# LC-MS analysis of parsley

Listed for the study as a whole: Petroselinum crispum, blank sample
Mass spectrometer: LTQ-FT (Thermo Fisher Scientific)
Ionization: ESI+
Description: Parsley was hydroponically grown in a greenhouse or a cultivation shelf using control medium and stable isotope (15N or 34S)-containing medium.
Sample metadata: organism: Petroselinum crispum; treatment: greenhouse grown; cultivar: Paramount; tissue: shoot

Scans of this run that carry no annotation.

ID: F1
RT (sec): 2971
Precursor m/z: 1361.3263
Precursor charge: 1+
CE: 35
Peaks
1186.571: 1.000
END

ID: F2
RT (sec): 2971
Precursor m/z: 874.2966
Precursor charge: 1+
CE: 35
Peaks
251.219: 0.224
276.246: 0.155
314.962: 0.209
319.232: 0.356
343.955: 0.151
370.740: 0.334
406.498: 0.165
424.141: 0.274
456.327: 0.368
478.383: 0.172
495.383: 0.209
500.562: 0.603
536.547: 0.331
553.188: 0.163
570.401: 0.163
619.275: 0.387
623.344: 0.164
694.442: 0.728
712.336: 0.261
716.479: 0.200
728.152: 0.190
736.429: 0.364
754.427: 0.659
802.665: 0.212
831.890: 0.346
838.975: 0.504
842.106: 0.599
856.364: 1.000
END

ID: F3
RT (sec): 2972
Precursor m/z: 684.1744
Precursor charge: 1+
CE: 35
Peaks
286.158: 0.076
287.084: 0.074
288.087: 0.058
301.098: 0.665
302.057: 1.000
303.095: 0.612
304.127: 0.430
434.120: 0.030
436.293: 0.033
465.032: 0.033
466.155: 0.037
508.125: 0.033
549.179: 0.042
550.126: 0.206
551.103: 0.338
552.161: 0.838
597.016: 0.032
598.126: 0.069
END

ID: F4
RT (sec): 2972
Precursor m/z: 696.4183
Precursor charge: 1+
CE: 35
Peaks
234.942: 0.192
278.893: 0.151
322.898: 0.097
367.026: 0.102
410.869: 0.090
454.945: 0.066
498.955: 0.051
543.018: 0.065
661.013: 1.000
662.191: 0.159
END

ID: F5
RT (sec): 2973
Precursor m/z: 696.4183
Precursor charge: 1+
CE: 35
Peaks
234.987: 0.177
236.046: 0.128
236.943: 0.095
279.090: 0.140
279.874: 0.078
281.004: 0.060
317.122: 0.045
323.011: 0.083
324.119: 0.054
367.187: 0.083
368.100: 0.095
369.180: 0.058
411.041: 0.047
412.039: 0.074
413.090: 0.058
455.094: 0.049
456.074: 0.046
457.115: 0.066
499.047: 0.043
543.074: 0.092
544.021: 0.050
545.063: 0.031
661.265: 0.121
662.107: 0.812
663.088: 1.000
682.218: 0.066
END

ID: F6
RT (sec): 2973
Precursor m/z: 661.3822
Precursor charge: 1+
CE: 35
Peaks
271.224: 0.064
277.147: 0.069
279.054: 0.107
301.132: 0.149
361.202: 0.121
417.667: 0.074
475.038: 0.135
499.415: 0.074
508.599: 0.059
511.099: 0.140
522.233: 0.069
536.052: 0.049
602.272: 0.063
611.195: 0.059
617.325: 0.103
629.112: 1.000
631.414: 0.131
633.267: 0.117
633.925: 0.136
643.308: 0.350
644.253: 0.170
END

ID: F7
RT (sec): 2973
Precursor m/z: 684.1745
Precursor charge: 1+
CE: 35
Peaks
258.160: 0.032
286.040: 0.072
287.164: 0.095
288.103: 0.050
289.070: 0.033
301.175: 0.816
302.150: 1.000
303.120: 0.669
304.130: 0.435
436.190: 0.036
464.083: 0.040
466.026: 0.057
508.285: 0.041
549.151: 0.073
550.137: 0.266
551.084: 0.383
552.181: 0.871
597.104: 0.037
598.139: 0.084
666.182: 0.038
END

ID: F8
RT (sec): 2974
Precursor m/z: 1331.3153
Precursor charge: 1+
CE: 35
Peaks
1061.580: 0.311
1064.228: 1.000
END

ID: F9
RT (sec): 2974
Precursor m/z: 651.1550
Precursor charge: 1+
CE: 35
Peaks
271.062: 1.000
433.110: 0.043
475.142: 0.031
519.058: 0.586
565.125: 0.064
END

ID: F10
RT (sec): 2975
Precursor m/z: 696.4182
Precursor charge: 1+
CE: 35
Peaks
234.921: 0.139
236.017: 0.076
237.040: 0.093
278.868: 0.095
280.208: 0.104
281.156: 0.061
322.895: 0.081
324.003: 0.043
325.041: 0.066
367.094: 0.035
368.166: 0.053
369.080: 0.054
411.087: 0.036
412.063: 0.045
413.085: 0.048
456.796: 0.085
661.615: 0.044
662.479: 0.175
663.179: 1.000
666.316: 0.043
682.321: 0.049
END

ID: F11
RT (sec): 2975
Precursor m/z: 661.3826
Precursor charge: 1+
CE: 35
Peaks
235.041: 0.456
275.251: 0.133
277.204: 0.081
301.074: 0.105
315.233: 0.175
342.215: 0.098
352.939: 0.089
359.109: 0.287
375.252: 0.338
379.061: 0.191
390.126: 0.182
422.358: 0.304
433.270: 0.098
472.277: 0.098
475.075: 0.220
476.133: 0.260
499.145: 0.082
508.166: 0.158
583.376: 0.124
588.102: 0.380
611.406: 0.271
617.267: 0.214
629.402: 1.000
630.848: 0.184
643.195: 0.417
END

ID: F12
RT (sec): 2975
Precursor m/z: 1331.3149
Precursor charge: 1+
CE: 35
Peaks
650.290: 1.000
END

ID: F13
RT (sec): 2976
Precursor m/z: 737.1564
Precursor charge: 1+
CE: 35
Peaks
271.128: 1.000
433.119: 0.046
475.199: 0.033
489.149: 0.070
519.104: 0.554
651.060: 0.151
END

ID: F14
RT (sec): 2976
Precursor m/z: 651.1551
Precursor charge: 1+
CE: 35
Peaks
271.098: 1.000
433.157: 0.040
475.205: 0.033
519.099: 0.597
565.112: 0.056
END

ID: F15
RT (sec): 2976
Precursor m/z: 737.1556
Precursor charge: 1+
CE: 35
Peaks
271.060: 1.000
433.085: 0.050
489.139: 0.046
519.085: 0.579
651.103: 0.149
718.999: 0.040
END

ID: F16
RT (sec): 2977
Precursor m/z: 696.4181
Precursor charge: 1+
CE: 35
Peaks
234.997: 0.211
235.927: 0.069
237.051: 0.114
279.137: 0.107
281.087: 0.080
317.095: 0.033
318.160: 0.033
322.848: 0.061
325.078: 0.071
366.973: 0.034
367.800: 0.064
369.025: 0.099
412.345: 0.099
413.146: 0.108
455.094: 0.044
456.978: 0.112
500.831: 0.055
536.006: 0.031
542.959: 0.072
544.488: 0.056
545.109: 0.048
662.564: 0.339
663.169: 1.000
680.306: 0.048
END

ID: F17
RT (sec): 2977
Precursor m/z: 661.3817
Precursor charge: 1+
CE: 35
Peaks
191.105: 0.413
232.871: 0.111
235.204: 0.167
243.892: 0.082
276.947: 0.221
299.292: 0.167
334.081: 0.122
337.024: 0.145
359.376: 0.097
361.245: 0.114
366.992: 0.200
457.039: 0.066
460.234: 0.145
462.057: 0.198
469.041: 0.371
478.397: 0.112
499.395: 0.113
510.598: 0.106
601.733: 0.249
613.369: 0.246
627.202: 0.082
629.173: 1.000
629.843: 0.128
634.151: 0.107
643.516: 0.388
END

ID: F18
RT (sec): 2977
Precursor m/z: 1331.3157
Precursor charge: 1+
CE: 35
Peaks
1061.578: 1.000
1121.383: 0.338
END

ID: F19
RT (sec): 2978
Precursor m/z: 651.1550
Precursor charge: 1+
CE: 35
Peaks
271.054: 1.000
432.997: 0.050
475.134: 0.035
519.097: 0.583
565.110: 0.057
END

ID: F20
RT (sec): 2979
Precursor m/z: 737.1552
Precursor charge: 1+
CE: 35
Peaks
271.060: 1.000
272.078: 0.313
433.134: 0.034
489.130: 0.053
519.092: 0.476
520.095: 0.307
651.039: 0.104
652.057: 0.096
END

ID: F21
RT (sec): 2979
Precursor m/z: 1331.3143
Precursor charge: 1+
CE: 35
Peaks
1244.844: 0.480
1259.154: 0.589
1260.685: 0.390
1287.024: 1.000
1288.690: 0.294
END

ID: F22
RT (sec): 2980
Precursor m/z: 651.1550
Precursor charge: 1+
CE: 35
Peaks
271.064: 1.000
272.114: 0.795
433.023: 0.031
434.153: 0.054
476.087: 0.042
519.138: 0.271
520.125: 0.797
566.132: 0.083
END

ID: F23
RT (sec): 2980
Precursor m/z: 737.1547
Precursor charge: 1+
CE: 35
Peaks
271.118: 1.000
272.191: 0.184
432.980: 0.038
475.113: 0.031
489.217: 0.058
519.126: 0.579
520.057: 0.174
651.086: 0.134
652.166: 0.062
END

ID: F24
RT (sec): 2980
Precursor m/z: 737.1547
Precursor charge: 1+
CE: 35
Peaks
271.048: 1.000
272.089: 0.600
273.126: 0.388
477.225: 0.050
490.373: 0.034
491.235: 0.069
519.211: 0.286
520.149: 0.335
521.174: 0.682
652.194: 0.052
653.147: 0.263
695.143: 0.065
721.111: 0.100
END

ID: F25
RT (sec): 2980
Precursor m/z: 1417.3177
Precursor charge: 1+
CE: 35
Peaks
590.032: 1.000
1121.488: 0.327
END

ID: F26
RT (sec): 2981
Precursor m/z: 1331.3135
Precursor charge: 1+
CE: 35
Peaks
779.345: 0.764
975.291: 1.000
1174.389: 0.252
1285.868: 0.466
1287.822: 0.891
1288.694: 0.325
END

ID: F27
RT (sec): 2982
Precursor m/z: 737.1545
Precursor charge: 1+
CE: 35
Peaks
271.052: 1.000
272.034: 0.326
433.090: 0.037
489.147: 0.057
519.138: 0.500
520.153: 0.291
651.038: 0.106
652.110: 0.096
END

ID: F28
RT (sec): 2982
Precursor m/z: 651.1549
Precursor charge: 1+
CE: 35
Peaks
271.064: 1.000
272.042: 0.678
433.131: 0.039
434.156: 0.042
476.157: 0.032
519.128: 0.394
520.152: 0.667
565.236: 0.045
566.198: 0.060
END

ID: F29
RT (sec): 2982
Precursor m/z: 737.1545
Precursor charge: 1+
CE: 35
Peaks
271.004: 1.000
272.071: 0.702
273.129: 0.451
433.134: 0.033
434.179: 0.033
477.198: 0.054
491.223: 0.046
519.104: 0.203
520.102: 0.328
521.131: 0.684
651.147: 0.033
652.203: 0.086
653.136: 0.209
695.061: 0.040
721.177: 0.070
END

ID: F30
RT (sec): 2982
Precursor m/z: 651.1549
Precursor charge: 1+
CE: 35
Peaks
271.066: 0.493
272.066: 0.499
273.240: 0.716
328.935: 0.053
416.433: 0.106
429.305: 0.060
434.408: 0.061
458.069: 0.096
475.145: 0.038
476.135: 0.055
477.029: 0.087
490.798: 0.156
491.699: 0.149
493.604: 0.083
518.910: 0.068
520.276: 0.243
521.173: 1.000
567.313: 0.136
617.119: 0.111
621.583: 0.033
625.487: 0.033
639.281: 0.190
END

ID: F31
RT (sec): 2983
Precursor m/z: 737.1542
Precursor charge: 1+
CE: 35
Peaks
271.085: 1.000
272.063: 0.680
273.131: 0.456
432.873: 0.039
435.177: 0.048
491.169: 0.078
519.102: 0.229
520.233: 0.395
521.193: 0.645
652.283: 0.080
653.139: 0.214
695.167: 0.063
721.044: 0.081
END

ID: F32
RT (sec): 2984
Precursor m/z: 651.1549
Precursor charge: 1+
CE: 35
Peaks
271.044: 1.000
272.135: 0.736
273.118: 0.606
405.179: 0.039
435.108: 0.076
476.386: 0.032
519.230: 0.119
520.242: 0.331
521.157: 0.856
567.076: 0.135
635.243: 0.033
END

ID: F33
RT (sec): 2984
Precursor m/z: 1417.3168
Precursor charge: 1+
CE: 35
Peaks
1234.532: 0.579
1303.129: 1.000
END

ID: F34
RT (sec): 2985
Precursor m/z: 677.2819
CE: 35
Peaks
268.950: 0.098
301.362: 0.201
369.013: 0.117
392.203: 0.220
408.097: 0.155
477.378: 0.145
520.360: 0.201
530.149: 0.089
586.213: 0.191
589.213: 0.269
609.523: 0.307
613.280: 0.107
633.405: 0.531
641.409: 0.202
644.969: 0.154
659.112: 1.000
END

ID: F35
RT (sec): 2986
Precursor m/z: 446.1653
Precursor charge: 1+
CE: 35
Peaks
152.919: 0.037
176.933: 0.042
181.035: 1.000
188.989: 0.044
204.949: 0.385
230.981: 0.031
247.141: 0.249
248.028: 0.032
266.008: 0.049
289.174: 0.231
375.068: 0.101
393.057: 0.315
410.805: 0.033
428.269: 0.098
429.127: 0.214
END

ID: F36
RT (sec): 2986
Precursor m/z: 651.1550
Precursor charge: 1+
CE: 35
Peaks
271.029: 1.000
272.048: 0.691
273.076: 0.647
403.036: 0.033
405.284: 0.032
433.412: 0.047
434.514: 0.040
435.132: 0.093
477.135: 0.068
490.542: 0.048
519.163: 0.096
520.116: 0.237
521.107: 0.757
567.184: 0.081
616.930: 0.053
635.292: 0.043
END

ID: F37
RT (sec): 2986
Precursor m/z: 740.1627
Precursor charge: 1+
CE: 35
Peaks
271.081: 1.000
272.117: 0.880
273.069: 0.503
274.144: 0.174
434.085: 0.045
435.203: 0.042
490.058: 0.035
491.180: 0.070
519.132: 0.150
520.226: 0.381
521.145: 0.547
522.107: 0.476
652.085: 0.046
653.063: 0.172
654.120: 0.178
695.151: 0.031
696.166: 0.035
721.136: 0.048
722.064: 0.056
END

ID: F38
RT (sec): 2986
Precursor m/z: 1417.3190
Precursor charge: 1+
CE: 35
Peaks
651.386: 0.854
1385.688: 1.000
END

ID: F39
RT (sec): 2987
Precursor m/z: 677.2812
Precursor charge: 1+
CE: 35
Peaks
290.205: 0.535
295.050: 0.202
371.416: 0.379
415.497: 0.301
431.288: 0.457
476.191: 0.590
501.261: 0.595
513.913: 0.359
514.896: 0.265
537.274: 0.433
609.479: 0.614
615.269: 0.222
627.496: 0.438
631.962: 0.202
633.352: 0.438
641.759: 0.991
644.775: 1.000
659.481: 0.502
END

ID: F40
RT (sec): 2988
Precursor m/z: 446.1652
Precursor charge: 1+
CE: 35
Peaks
149.041: 0.109
153.071: 0.107
181.038: 1.000
193.183: 0.031
205.009: 0.306
223.126: 0.072
247.131: 0.273
248.093: 0.036
266.063: 0.062
271.211: 0.087
289.186: 0.161
375.253: 0.066
393.046: 0.294
402.189: 0.033
410.756: 0.048
428.179: 0.081
429.135: 0.216
436.968: 0.033
END

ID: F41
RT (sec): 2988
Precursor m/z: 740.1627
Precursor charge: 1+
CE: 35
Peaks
271.084: 1.000
272.076: 0.976
273.066: 0.616
274.129: 0.204
432.862: 0.039
433.997: 0.056
435.232: 0.044
489.146: 0.039
490.199: 0.051
491.281: 0.067
492.160: 0.037
519.132: 0.217
520.121: 0.397
521.096: 0.755
522.081: 0.429
652.105: 0.070
653.155: 0.156
654.181: 0.179
696.105: 0.037
721.070: 0.049
722.098: 0.075
END

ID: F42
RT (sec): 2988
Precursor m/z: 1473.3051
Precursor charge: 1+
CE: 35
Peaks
856.293: 1.000
END

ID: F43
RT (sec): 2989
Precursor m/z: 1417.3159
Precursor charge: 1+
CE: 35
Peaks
1285.907: 1.000
1400.282: 0.539
END

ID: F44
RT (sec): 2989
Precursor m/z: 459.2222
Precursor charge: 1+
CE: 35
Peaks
133.085: 0.042
135.122: 0.170
175.104: 0.283
193.024: 0.436
211.037: 1.000
230.988: 0.036
422.978: 0.279
441.044: 0.235
END

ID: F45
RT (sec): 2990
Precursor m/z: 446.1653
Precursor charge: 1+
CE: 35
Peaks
148.913: 0.053
153.133: 0.088
181.044: 1.000
205.031: 0.193
230.784: 0.087
247.164: 0.145
266.161: 0.087
271.052: 0.055
289.160: 0.086
374.816: 0.070
392.924: 0.179
411.092: 0.039
418.227: 0.030
428.144: 0.092
429.093: 0.212
END

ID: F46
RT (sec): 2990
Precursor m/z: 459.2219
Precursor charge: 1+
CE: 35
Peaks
133.039: 0.041
135.063: 0.137
175.143: 0.254
193.018: 0.395
211.028: 1.000
423.116: 0.178
440.892: 0.165
END

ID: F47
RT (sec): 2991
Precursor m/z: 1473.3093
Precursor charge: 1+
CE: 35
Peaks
1237.974: 1.000
END

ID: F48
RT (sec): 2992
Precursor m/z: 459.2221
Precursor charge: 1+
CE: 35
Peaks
133.136: 0.044
135.070: 0.170
175.123: 0.253
193.090: 0.365
211.070: 1.000
423.069: 0.206
441.199: 0.167
END

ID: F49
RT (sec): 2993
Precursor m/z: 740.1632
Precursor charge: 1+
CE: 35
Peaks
271.066: 1.000
272.071: 0.833
273.112: 0.592
274.212: 0.085
433.169: 0.037
434.131: 0.033
435.192: 0.031
477.071: 0.036
489.164: 0.033
490.068: 0.038
491.098: 0.068
519.125: 0.247
520.131: 0.404
521.112: 0.728
522.096: 0.223
652.322: 0.083
653.107: 0.217
654.140: 0.096
695.129: 0.048
721.018: 0.083
722.082: 0.043
END

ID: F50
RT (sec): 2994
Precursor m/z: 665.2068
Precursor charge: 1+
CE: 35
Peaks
271.047: 1.000
433.049: 0.626
503.210: 0.063
END

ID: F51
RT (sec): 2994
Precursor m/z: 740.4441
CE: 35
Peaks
235.024: 0.149
271.066: 0.872
272.080: 1.000
273.065: 0.490
274.120: 0.265
278.910: 0.139
323.099: 0.100
367.033: 0.129
410.889: 0.086
434.124: 0.062
434.978: 0.030
455.116: 0.059
478.158: 0.031
490.227: 0.049
491.199: 0.032
492.171: 0.037
499.084: 0.036
519.262: 0.138
520.115: 0.301
521.117: 0.386
522.176: 0.735
587.039: 0.042
653.081: 0.036
654.112: 0.321
695.949: 0.044
704.995: 0.884
722.137: 0.104
END
